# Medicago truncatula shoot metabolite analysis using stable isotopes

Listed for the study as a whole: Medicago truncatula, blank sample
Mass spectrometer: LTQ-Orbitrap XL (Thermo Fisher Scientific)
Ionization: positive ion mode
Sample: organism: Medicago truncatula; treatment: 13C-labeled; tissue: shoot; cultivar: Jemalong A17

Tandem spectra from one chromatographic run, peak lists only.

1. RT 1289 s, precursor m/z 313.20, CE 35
| m/z | rel. int. |
|---|---|
| 109.16 | 8 |
| 127.05 | 9 |
| 145.05 | 30 |
| 181.30 | 9 |
| 250.91 | 22 |
| 255.10 | 8 |
| 267.26 | 10 |
| 268.25 | 9 |
| 270.39 | 13 |
| 271.34 | 23 |
| 277.15 | 9 |
| 285.19 | 8 |
| 292.53 | 13 |
| 294.57 | 12 |
| 295.18 | 100 |
| 296.04 | 13 |
| 300.92 | 9 |
| 304.14 | 15 |

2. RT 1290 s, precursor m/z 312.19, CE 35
| m/z | rel. int. |
|---|---|
| 109.08 | 13 |
| 144.09 | 26 |
| 145.00 | 34 |
| 250.05 | 18 |
| 251.01 | 14 |
| 266.19 | 13 |
| 267.20 | 30 |
| 270.43 | 17 |
| 271.14 | 24 |
| 277.15 | 15 |
| 283.45 | 13 |
| 284.27 | 28 |
| 291.55 | 19 |
| 294.15 | 100 |
| 295.30 | 23 |
| 297.15 | 11 |
| 303.14 | 24 |
| 312.25 | 20 |

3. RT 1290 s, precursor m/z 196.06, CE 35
| m/z | rel. int. |
|---|---|
| 138.04 | 18 |
| 149.03 | 8 |
| 177.01 | 63 |
| 178.05 | 100 |
| 179.16 | 4 |

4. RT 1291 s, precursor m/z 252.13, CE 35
| m/z | rel. int. |
|---|---|
| 193.27 | 6 |
| 195.40 | 13 |
| 196.08 | 100 |
| 207.12 | 17 |
| 208.23 | 6 |
| 210.09 | 59 |
| 211.04 | 13 |
| 222.30 | 4 |
| 223.26 | 23 |
| 224.25 | 48 |
| 229.01 | 7 |
| 234.18 | 38 |
| 235.37 | 7 |
| 236.08 | 5 |
| 237.25 | 18 |
| 240.23 | 4 |
| 242.63 | 5 |
| 252.02 | 5 |

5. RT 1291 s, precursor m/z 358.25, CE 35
| m/z | rel. int. |
|---|---|
| 109.12 | 33 |
| 127.07 | 20 |
| 144.96 | 100 |
| 146.03 | 11 |
| 239.37 | 5 |
| 254.37 | 7 |
| 255.17 | 8 |
| 295.24 | 16 |
| 311.40 | 8 |
| 312.09 | 25 |
| 312.92 | 79 |
| 317.08 | 9 |
| 322.35 | 10 |
| 326.49 | 5 |
| 334.79 | 10 |
| 340.24 | 67 |
| 341.26 | 28 |
| 349.42 | 6 |

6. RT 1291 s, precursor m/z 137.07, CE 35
| m/z | rel. int. |
|---|---|
| 90.03 | 100 |
| 95.05 | 5 |
| 120.06 | 6 |
| 125.21 | 4 |

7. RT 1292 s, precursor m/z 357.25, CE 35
| m/z | rel. int. |
|---|---|
| 109.14 | 19 |
| 127.10 | 10 |
| 144.97 | 79 |
| 146.18 | 5 |
| 191.29 | 6 |
| 220.19 | 5 |
| 251.50 | 5 |
| 253.99 | 7 |
| 294.24 | 6 |
| 310.19 | 6 |
| 311.23 | 23 |
| 312.01 | 42 |
| 321.31 | 13 |
| 322.31 | 5 |
| 339.24 | 100 |
| 340.14 | 6 |
| 340.91 | 5 |
| 347.98 | 11 |

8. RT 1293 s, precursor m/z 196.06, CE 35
| m/z | rel. int. |
|---|---|
| 138.08 | 22 |
| 149.03 | 7 |
| 177.07 | 65 |
| 178.05 | 100 |
| 179.07 | 5 |

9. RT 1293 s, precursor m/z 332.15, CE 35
| m/z | rel. int. |
|---|---|
| 122.01 | 12 |
| 133.15 | 13 |
| 175.11 | 8 |
| 193.14 | 35 |
| 211.11 | 43 |
| 297.11 | 9 |
| 314.36 | 84 |
| 315.11 | 100 |

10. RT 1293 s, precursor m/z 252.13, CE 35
| m/z | rel. int. |
|---|---|
| 178.06 | 4 |
| 196.13 | 100 |
| 207.15 | 16 |
| 209.05 | 6 |
| 210.19 | 59 |
| 211.01 | 18 |
| 223.12 | 19 |
| 224.17 | 53 |
| 228.95 | 7 |
| 231.36 | 10 |
| 233.45 | 5 |
| 234.25 | 37 |
| 235.10 | 5 |
| 236.25 | 7 |
| 237.23 | 20 |
| 240.19 | 4 |
| 242.92 | 13 |
| 252.34 | 5 |

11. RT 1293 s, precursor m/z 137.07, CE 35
| m/z | rel. int. |
|---|---|
| 90.00 | 100 |
| 91.07 | 4 |
| 94.98 | 7 |
| 118.91 | 5 |
| 120.07 | 7 |

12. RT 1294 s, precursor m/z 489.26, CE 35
| m/z | rel. int. |
|---|---|
| 218.20 | 10 |
| 219.32 | 7 |
| 234.25 | 9 |
| 235.24 | 7 |
| 236.17 | 8 |
| 237.22 | 11 |
| 334.05 | 8 |
| 401.15 | 9 |
| 409.95 | 8 |
| 423.35 | 8 |
| 428.22 | 11 |
| 445.13 | 26 |
| 446.23 | 48 |
| 447.31 | 25 |
| 455.29 | 21 |
| 472.36 | 12 |
| 473.20 | 100 |
| 474.38 | 8 |

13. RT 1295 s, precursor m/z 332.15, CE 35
| m/z | rel. int. |
|---|---|
| 122.08 | 13 |
| 133.07 | 14 |
| 175.13 | 6 |
| 193.18 | 37 |
| 194.23 | 5 |
| 211.04 | 39 |
| 212.10 | 4 |
| 296.36 | 6 |
| 297.16 | 11 |
| 314.38 | 79 |
| 315.14 | 100 |
| 316.04 | 19 |

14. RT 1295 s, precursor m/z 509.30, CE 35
| m/z | rel. int. |
|---|---|
| 220.32 | 9 |
| 295.15 | 4 |
| 296.19 | 4 |
| 422.40 | 8 |
| 423.35 | 6 |
| 424.41 | 4 |
| 448.37 | 8 |
| 465.30 | 45 |
| 466.36 | 100 |
| 467.38 | 30 |
| 475.30 | 6 |
| 476.10 | 9 |
| 492.53 | 10 |
| 493.33 | 22 |
| 494.07 | 8 |

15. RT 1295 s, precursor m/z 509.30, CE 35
| m/z | rel. int. |
|---|---|
| 219.26 | 6 |
| 220.23 | 5 |
| 294.16 | 4 |
| 295.18 | 7 |
| 296.21 | 6 |
| 421.33 | 6 |
| 422.30 | 6 |
| 447.30 | 8 |
| 464.34 | 30 |
| 465.38 | 100 |
| 466.49 | 31 |
| 474.75 | 9 |
| 475.45 | 5 |
| 491.34 | 7 |
| 492.32 | 22 |
| 493.23 | 12 |

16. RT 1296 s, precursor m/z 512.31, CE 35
| m/z | rel. int. |
|---|---|
| 220.17 | 11 |
| 221.22 | 11 |
| 294.17 | 4 |
| 295.23 | 6 |
| 296.10 | 7 |
| 423.28 | 9 |
| 424.31 | 10 |
| 425.25 | 4 |
| 449.32 | 8 |
| 459.23 | 4 |
| 466.44 | 31 |
| 467.39 | 100 |
| 468.45 | 27 |
| 476.30 | 4 |
| 477.17 | 10 |
| 493.51 | 10 |
| 494.35 | 19 |
| 495.15 | 11 |

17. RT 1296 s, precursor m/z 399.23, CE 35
| m/z | rel. int. |
|---|---|
| 232.24 | 20 |
| 233.25 | 100 |
| 234.32 | 100 |
| 235.24 | 32 |
| 383.23 | 6 |

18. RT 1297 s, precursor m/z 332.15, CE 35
| m/z | rel. int. |
|---|---|
| 122.02 | 10 |
| 133.09 | 12 |
| 175.12 | 7 |
| 193.16 | 33 |
| 211.05 | 34 |
| 296.34 | 6 |
| 297.17 | 10 |
| 314.33 | 66 |
| 315.15 | 100 |
| 316.12 | 15 |

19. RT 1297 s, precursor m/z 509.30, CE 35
| m/z | rel. int. |
|---|---|
| 219.24 | 4 |
| 220.22 | 6 |
| 294.27 | 5 |
| 295.14 | 5 |
| 422.36 | 8 |
| 423.36 | 9 |
| 424.43 | 8 |
| 448.54 | 7 |
| 465.30 | 41 |
| 466.34 | 100 |
| 467.32 | 29 |
| 475.31 | 4 |
| 476.21 | 5 |
| 492.25 | 6 |
| 493.31 | 15 |
| 494.21 | 6 |

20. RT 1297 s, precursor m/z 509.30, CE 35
| m/z | rel. int. |
|---|---|
| 295.17 | 5 |
| 422.34 | 7 |
| 423.52 | 4 |
| 447.37 | 6 |
| 465.25 | 100 |
| 466.36 | 40 |
| 492.36 | 10 |

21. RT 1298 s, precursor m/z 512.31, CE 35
| m/z | rel. int. |
|---|---|
| 220.19 | 4 |
| 221.22 | 6 |
| 294.19 | 5 |
| 295.16 | 5 |
| 296.19 | 5 |
| 423.39 | 6 |
| 424.33 | 7 |
| 425.37 | 4 |
| 449.35 | 6 |
| 466.33 | 27 |
| 467.32 | 100 |
| 468.38 | 32 |
| 477.18 | 5 |
| 494.33 | 12 |

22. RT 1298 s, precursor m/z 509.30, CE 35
| m/z | rel. int. |
|---|---|
| 295.12 | 4 |
| 297.32 | 6 |
| 420.21 | 4 |
| 421.34 | 7 |
| 422.43 | 8 |
| 446.38 | 12 |
| 451.35 | 5 |
| 463.41 | 6 |
| 464.38 | 100 |
| 465.46 | 44 |
| 491.38 | 17 |
| 492.16 | 4 |

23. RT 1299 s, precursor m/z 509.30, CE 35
| m/z | rel. int. |
|---|---|
| 218.14 | 23 |
| 219.22 | 84 |
| 220.22 | 99 |
| 221.24 | 46 |
| 237.29 | 12 |
| 238.25 | 13 |
| 239.15 | 10 |
| 457.13 | 30 |
| 458.32 | 21 |
| 464.34 | 17 |
| 465.36 | 25 |
| 466.39 | 38 |
| 467.40 | 50 |
| 474.67 | 14 |
| 475.28 | 61 |
| 476.23 | 32 |
| 492.96 | 100 |
| 494.09 | 44 |

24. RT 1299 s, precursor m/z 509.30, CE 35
| m/z | rel. int. |
|---|---|
| 295.21 | 5 |
| 421.39 | 6 |
| 422.38 | 8 |
| 447.42 | 7 |
| 465.30 | 100 |
| 466.32 | 35 |
| 492.33 | 11 |

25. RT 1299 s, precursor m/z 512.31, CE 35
| m/z | rel. int. |
|---|---|
| 220.22 | 7 |
| 221.26 | 9 |
| 294.17 | 5 |
| 295.19 | 5 |
| 296.20 | 5 |
| 423.42 | 6 |
| 424.39 | 8 |
| 425.44 | 4 |
| 449.38 | 6 |
| 466.34 | 29 |
| 467.35 | 100 |
| 468.35 | 30 |
| 477.31 | 5 |
| 494.32 | 12 |
| 495.21 | 7 |

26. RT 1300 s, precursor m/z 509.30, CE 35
| m/z | rel. int. |
|---|---|
| 421.48 | 7 |
| 422.43 | 4 |
| 446.45 | 7 |
| 464.26 | 100 |
| 465.36 | 34 |
| 491.34 | 9 |

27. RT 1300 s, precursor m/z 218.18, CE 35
| m/z | rel. int. |
|---|---|
| 116.12 | 4 |
| 159.14 | 67 |
| 160.12 | 47 |
| 161.19 | 6 |
| 176.13 | 100 |
| 177.19 | 36 |
| 184.21 | 5 |
| 202.27 | 4 |

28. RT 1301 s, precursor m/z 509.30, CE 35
| m/z | rel. int. |
|---|---|
| 218.18 | 23 |
| 219.26 | 77 |
| 220.23 | 100 |
| 221.22 | 46 |
| 237.18 | 18 |
| 238.20 | 14 |
| 239.17 | 9 |
| 457.21 | 29 |
| 458.33 | 20 |
| 464.28 | 13 |
| 465.40 | 27 |
| 466.36 | 27 |
| 467.37 | 45 |
| 468.43 | 13 |
| 475.17 | 68 |
| 476.21 | 38 |
| 493.02 | 94 |
| 494.16 | 50 |

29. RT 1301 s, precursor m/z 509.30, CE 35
| m/z | rel. int. |
|---|---|
| 295.20 | 5 |
| 296.28 | 5 |
| 421.41 | 5 |
| 422.44 | 6 |
| 423.44 | 5 |
| 447.32 | 6 |
| 465.32 | 100 |
| 466.36 | 35 |
| 492.31 | 12 |

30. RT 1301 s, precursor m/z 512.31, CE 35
| m/z | rel. int. |
|---|---|
| 220.28 | 6 |
| 221.25 | 9 |
| 295.22 | 6 |
| 296.29 | 5 |
| 423.39 | 7 |
| 424.38 | 9 |
| 425.48 | 5 |
| 449.43 | 5 |
| 466.36 | 28 |
| 467.39 | 100 |
| 468.38 | 32 |
| 477.16 | 8 |
| 493.49 | 5 |
| 494.38 | 11 |
| 495.22 | 7 |
